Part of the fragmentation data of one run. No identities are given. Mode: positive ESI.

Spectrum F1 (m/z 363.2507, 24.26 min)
143.0901:7 145.0611:10 151.0608:10 151.0712:10 151.0800:10 163.0699:42 164.0597:14 187.1086:15 217.0639:4 247.2112:4 261.0379:18 275.1956:38 292.2273:31 346.2705:100

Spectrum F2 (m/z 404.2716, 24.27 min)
85.0313:4 93.0701:13 105.0719:60 109.0594:19 121.0680:69 137.1376:5 217.0493:70 261.0414:7 305.2130:16 305.2377:16 305.2586:24 341.2511:67 341.2719:100 363.1222:34

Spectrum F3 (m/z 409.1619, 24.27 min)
261.0436:3 409.1668:100

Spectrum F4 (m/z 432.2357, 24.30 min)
69.0322:9 81.0386:12 105.0692:100 121.0672:58 147.0601:5 177.0464:17 267.1133:14 275.1932:28 387.1822:59

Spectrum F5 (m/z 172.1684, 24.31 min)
57.0704:26 71.9319:42 72.9383:100 89.9379:47 112.9520:53 115.0457:5 126.0893:11

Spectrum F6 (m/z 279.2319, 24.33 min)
121.0280:8 149.0234:100 201.0444:14

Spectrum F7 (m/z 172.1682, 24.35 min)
55.9363:34 57.0732:13 57.9379:4 71.9300:44 72.9385:100 89.9373:54 157.0903:43

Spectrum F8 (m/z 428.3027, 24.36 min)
102.1327:59 160.1293:18 254.0905:69 256.0774:93 297.0758:100

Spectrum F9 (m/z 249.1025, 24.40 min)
98.9804:15 123.0798:6 137.0558:12 205.0755:54 206.0699:14 206.0820:100 206.0931:21 221.1069:15

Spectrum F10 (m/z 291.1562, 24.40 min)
91.0562:6 119.0850:15 155.0836:4 203.0739:10 231.0885:20 273.1370:50 273.1497:39 291.1554:100

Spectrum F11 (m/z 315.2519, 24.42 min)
84.9596:28 86.0972:43 97.0968:20 123.1143:7 128.0564:23 140.9132:24 255.1602:64 279.2345:100

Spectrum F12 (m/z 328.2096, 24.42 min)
91.0518:16 95.0441:10 98.9847:70 121.0987:23 123.1179:35 152.0607:26 152.0685:39 153.0600:13 153.0695:52 205.1598:15 221.0776:31 233.1483:32 252.0523:100 275.1984:70 283.1653:71

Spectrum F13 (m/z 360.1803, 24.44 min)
146.0606:19 174.0571:28 288.1260:100

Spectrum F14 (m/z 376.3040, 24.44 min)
67.0528:14 67.0609:7 79.0530:7 81.0715:11 134.0440:19 164.1138:11 165.1269:5 188.9033:6 280.2321:100

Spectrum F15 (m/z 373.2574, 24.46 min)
73.0470:49 75.0454:6 79.0575:15 121.0614:5 121.0987:18 135.0107:8 205.0152:12 250.9870:74 251.9673:5 252.9616:53 267.0084:53 267.9908:25 268.9925:99 283.0418:7 283.0529:36 301.2075:15 319.2341:37 357.0677:100

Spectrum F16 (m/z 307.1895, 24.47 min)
57.0753:62 71.0830:69 79.0563:24 82.9904:100 140.9149:33

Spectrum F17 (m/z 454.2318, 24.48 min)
80.0497:17 108.0478:10 136.1165:44 164.1037:100 233.1483:14 249.0987:7

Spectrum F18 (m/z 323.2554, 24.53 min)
55.9370:5 72.9398:8 84.9630:4 93.0718:7 109.1021:5 146.0980:3 213.1538:3 305.1665:12 323.2583:100

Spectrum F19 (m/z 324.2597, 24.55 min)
121.0308:20 149.0210:79 152.9932:6 170.9947:5 173.0460:9 201.0443:54 201.0546:10 205.0759:7 212.0871:7 222.8585:7 237.1041:9 279.0927:100 279.1437:6 324.2589:29

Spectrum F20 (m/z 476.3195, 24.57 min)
74.0584:6 142.9704:16 314.2751:100

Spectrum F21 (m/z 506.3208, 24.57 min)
86.0995:16 189.1208:24 191.1405:36 232.1303:9 234.1471:100 245.1845:67 262.1515:14 460.2413:12

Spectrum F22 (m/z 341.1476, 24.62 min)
91.0530:14 152.0593:63 166.0778:13 181.0696:13 228.0927:30 229.0361:100 247.0493:23

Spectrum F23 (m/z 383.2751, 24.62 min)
211.0699:2 319.2078:7 319.2304:2 383.2755:100

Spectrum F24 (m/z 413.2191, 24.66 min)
84.9636:12 171.0068:62 188.0877:18 207.0714:13 301.1428:86 301.1603:15 317.1820:24 335.1771:100 353.1978:75 413.2230:56

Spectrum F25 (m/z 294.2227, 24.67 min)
143.8588:23 149.0198:15 162.9058:6 171.1362:100 172.8589:24 172.8729:4 202.0496:9

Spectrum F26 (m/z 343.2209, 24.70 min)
57.0716:16 69.0719:38 71.0848:30 72.0878:17 73.0296:13 86.0952:62 101.0227:52 160.1271:33 165.0699:26 223.0745:8 240.2325:72 240.2450:16 302.1218:18 343.2171:100

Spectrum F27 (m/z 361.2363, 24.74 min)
101.0260:43 139.1088:100 140.9148:75 173.0876:84 323.8193:76

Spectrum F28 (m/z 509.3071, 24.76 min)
111.0805:4 333.1720:5 347.2394:5 347.2540:15 347.2702:3 447.3007:2 449.2758:5 491.2903:11 491.3059:4 509.2996:100

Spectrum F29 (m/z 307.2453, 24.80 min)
55.0215:29 56.9674:21 72.9389:20 82.9898:69 84.9642:24 98.9783:27 109.1080:18 111.0817:100 112.9944:31 113.8681:19 130.9915:22 149.0216:37 159.1120:20 160.9867:19 162.0853:21 170.9848:22 271.1685:19 289.1853:45

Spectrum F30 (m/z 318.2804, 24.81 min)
57.0718:5 95.0125:7 114.0712:29 282.2522:100

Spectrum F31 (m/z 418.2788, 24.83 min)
109.1005:21 141.1219:7 171.1068:11 207.1436:4 277.2174:68 295.2202:100 295.2337:66 313.2238:20 313.2487:10 319.2305:5 337.2274:42 372.2208:37 383.2610:17

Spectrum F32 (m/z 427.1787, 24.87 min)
214.9113:24 257.0678:35 267.0625:45 269.0994:9 275.0692:36 349.1622:41 367.1609:11 409.2109:100

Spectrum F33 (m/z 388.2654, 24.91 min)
73.0499:28 129.0513:14 129.0676:6 147.0638:4 178.9678:9 222.9369:9 248.9845:19 250.9577:8 250.9702:26 265.0216:13 266.9967:100 281.0500:22 289.1713:6 339.0421:4 355.0735:84 360.2526:6 371.0984:29

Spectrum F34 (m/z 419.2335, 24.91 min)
65.0448:12 71.0889:5 134.9454:13 149.0220:100 149.0325:19 303.1917:20

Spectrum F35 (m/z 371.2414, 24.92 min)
73.0481:23 111.0450:4 129.0556:5 147.0665:5 205.0204:5 222.9352:8 248.9853:12 250.9678:33 265.0195:13 266.9979:100 268.9709:9 281.0535:14 355.0732:31

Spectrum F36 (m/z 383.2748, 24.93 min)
173.0519:42 247.1929:100 255.0615:76 296.2055:55 347.1810:30

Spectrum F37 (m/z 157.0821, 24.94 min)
53.9426:90 55.0616:14 67.0559:5 69.9342:40 70.9429:92 71.9523:11 74.9335:100 74.9404:17 79.0570:29

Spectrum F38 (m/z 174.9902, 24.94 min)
57.9347:22 74.9300:17 92.9013:100 98.9634:15 98.9868:22 133.9202:79

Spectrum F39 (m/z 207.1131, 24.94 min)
55.0587:18 56.9709:31 67.0571:29 69.0806:5 71.9552:15 98.9778:100 190.9956:41

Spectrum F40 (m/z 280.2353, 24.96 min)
65.0436:5 93.0331:5 121.0275:17 122.0345:5 149.0239:96 150.0279:100 156.8851:4 201.0450:26 202.0471:15

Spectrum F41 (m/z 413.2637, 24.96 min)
174.8597:4 251.0996:6 317.1687:12 317.1802:8 335.1839:100 353.2026:63 395.2138:5

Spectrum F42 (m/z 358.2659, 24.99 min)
77.0446:7 81.0726:8 96.0878:4 98.9826:11 165.0658:4 279.2241:11 280.2469:21 341.0938:100

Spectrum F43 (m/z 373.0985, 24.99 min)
73.0485:16 75.0448:5 209.0277:16 224.9276:24 250.9668:16 250.9826:15 251.9615:8 252.9651:44 267.0056:20 267.0256:10 268.0044:31 268.9964:100 287.0045:15 357.0650:48

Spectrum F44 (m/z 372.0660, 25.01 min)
73.0482:22 74.0496:15 98.9830:35 130.0581:6 133.0139:10 174.9891:26 222.9430:7 223.9322:11 249.9858:21 250.9748:7 251.9682:44 266.0305:9 266.9973:32 268.0008:100 281.0526:7 282.0531:29 356.0537:8 356.0748:53

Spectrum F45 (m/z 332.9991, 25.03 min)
80.9739:16 98.9848:100 176.9866:22

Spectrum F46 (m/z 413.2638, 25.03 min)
158.9469:6 172.8597:9 174.8532:50 176.9602:3 194.9232:21 196.9223:19 301.1407:4 317.1692:12 335.1781:42 335.1935:13 353.2011:60 413.2595:100

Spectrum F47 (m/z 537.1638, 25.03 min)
74.0506:15 147.0607:27 148.0709:54 207.0331:25 208.0344:19 266.0183:11 281.0472:66 281.0606:41 282.0443:100 282.0574:78 326.9220:8 327.9486:8 327.9819:24 341.0080:24 504.0886:40 520.1180:70

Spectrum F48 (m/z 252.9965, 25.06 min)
80.9716:11 98.9848:100 105.0313:12 151.1121:12 161.0622:12

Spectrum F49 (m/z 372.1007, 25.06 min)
73.0487:42 74.0525:10 98.9868:34 174.9940:12 208.0190:13 248.9859:18 249.9906:39 250.9656:36 251.9560:18 265.0093:18 266.0234:20 267.0010:57 267.9969:100 281.0546:13 282.0497:46 355.0996:17 356.0630:31 356.0773:17

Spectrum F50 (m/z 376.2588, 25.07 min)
57.0727:7 125.0701:4 126.0528:2 191.1103:2 208.1419:3 209.1248:12 210.1055:3 218.1257:7 219.1080:4 260.1473:2 275.1728:17 292.1999:17 293.1795:13 302.1811:30 358.2406:4 376.2547:100

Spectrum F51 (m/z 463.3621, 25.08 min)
88.0807:9 88.1140:27 302.1876:16 376.2410:31 376.2556:100

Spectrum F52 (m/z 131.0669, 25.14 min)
55.9365:35 56.9659:11 71.9289:34 71.9374:8 72.9377:100 78.0424:15 89.9412:8 90.9000:23

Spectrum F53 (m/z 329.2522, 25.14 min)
80.9746:14 98.9851:100 174.9928:11 176.9898:7

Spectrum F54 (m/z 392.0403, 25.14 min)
121.0298:5 149.0239:100 150.0269:48 156.1086:8 167.0374:4 279.2326:7

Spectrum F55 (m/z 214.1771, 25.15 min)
72.9352:5 72.9402:33 77.0398:22 81.0718:12 84.9587:42 90.9071:100 121.9926:33 132.9047:29 179.0702:17 197.0878:18

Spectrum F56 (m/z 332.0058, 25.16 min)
55.9355:11 80.9729:16 84.9639:10 95.0890:7 98.9848:100 100.9873:11 174.8570:42 200.8702:11 251.1907:6 277.8455:12 297.2096:26

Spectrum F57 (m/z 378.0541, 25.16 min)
110.9781:40 304.1705:100

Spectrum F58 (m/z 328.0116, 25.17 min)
67.0576:9 81.0705:5 91.0564:36 98.9842:100 119.0868:12 145.0987:19 174.9897:14 215.0282:31

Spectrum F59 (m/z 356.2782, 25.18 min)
109.0618:5 133.0641:11 141.0740:100 161.0909:38 169.0649:74 197.0549:21 310.1333:26

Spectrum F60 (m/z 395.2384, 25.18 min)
195.0958:51 304.1935:4 335.2097:65 378.2644:57 395.2326:100

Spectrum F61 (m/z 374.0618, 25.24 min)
73.0514:35 74.0499:26 86.1038:22 98.9790:35 98.9895:35 132.1015:27 132.9834:21 174.9887:8 206.0655:34 253.9658:19 266.9990:10 268.0112:39 268.9897:15 269.0026:39 269.9890:29 270.0076:29 284.0567:100 358.0789:45

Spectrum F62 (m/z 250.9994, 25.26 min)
80.9756:74 84.9617:21 98.9839:100 130.9981:21 138.9683:16 159.0072:12

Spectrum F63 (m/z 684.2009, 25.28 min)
147.0584:6 207.0296:27 221.0945:19 266.9947:17 281.0724:5 295.1095:13 324.9794:8 341.0148:70 355.0688:28 429.0707:16 429.0986:48 684.1995:100

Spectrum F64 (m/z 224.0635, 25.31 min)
98.9770:5 118.9943:9 137.9616:7 165.9851:10 190.0166:8 191.0024:16 192.0039:72 207.0309:7 208.0291:100

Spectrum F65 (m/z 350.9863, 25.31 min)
81.0679:12 159.0820:67 184.8905:18 350.9839:100

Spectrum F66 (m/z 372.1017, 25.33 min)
73.0488:29 74.0492:10 98.9853:14 133.0155:9 178.9713:12 208.0250:15 249.9896:14 250.9665:37 251.9706:39 266.0117:11 266.0278:11 266.9939:46 267.0143:9 267.9964:100 282.0377:8 282.0539:8 356.0788:27 356.0956:13

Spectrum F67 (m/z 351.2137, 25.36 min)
110.9870:18 263.1272:69 333.1725:23 351.2157:100

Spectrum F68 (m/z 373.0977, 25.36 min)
73.0480:24 74.0518:8 75.0484:10 133.0161:4 250.9615:29 250.9898:6 251.9717:14 252.9572:32 267.0147:29 267.9970:40 268.9936:100 283.0458:11 357.0739:59

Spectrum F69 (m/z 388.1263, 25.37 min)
73.0470:19 101.0640:8 129.0533:5 147.0700:7 167.0689:5 222.9293:11 248.9836:8 250.9440:6 250.9681:28 265.0209:8 265.0387:5 266.9975:100 268.9664:11 281.0490:19 335.2210:5 355.0694:81 371.1280:5

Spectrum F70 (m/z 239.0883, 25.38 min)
56.9661:15 56.9715:90 156.8913:100

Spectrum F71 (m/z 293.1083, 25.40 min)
67.0558:3 69.0712:3 84.9605:22 91.0569:34 98.9784:6 131.0877:11 149.0219:8 293.1107:100

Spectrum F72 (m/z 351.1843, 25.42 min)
110.9749:12 124.9942:8 209.0735:10 263.1337:100 333.1772:4 351.1805:40

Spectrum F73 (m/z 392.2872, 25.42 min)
149.0207:100 150.0257:38 168.0395:10

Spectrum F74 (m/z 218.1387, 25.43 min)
55.9367:6 67.0564:4 70.0674:13 81.0350:5 84.0825:53 110.0965:7 112.0741:4 128.1059:21 156.1023:36 156.1152:5 182.1147:5 200.1268:100 218.1402:6

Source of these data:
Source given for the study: vinegar
MS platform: Agilent 5977B,  TripleTOF5600
Material: commercial vinegar
Data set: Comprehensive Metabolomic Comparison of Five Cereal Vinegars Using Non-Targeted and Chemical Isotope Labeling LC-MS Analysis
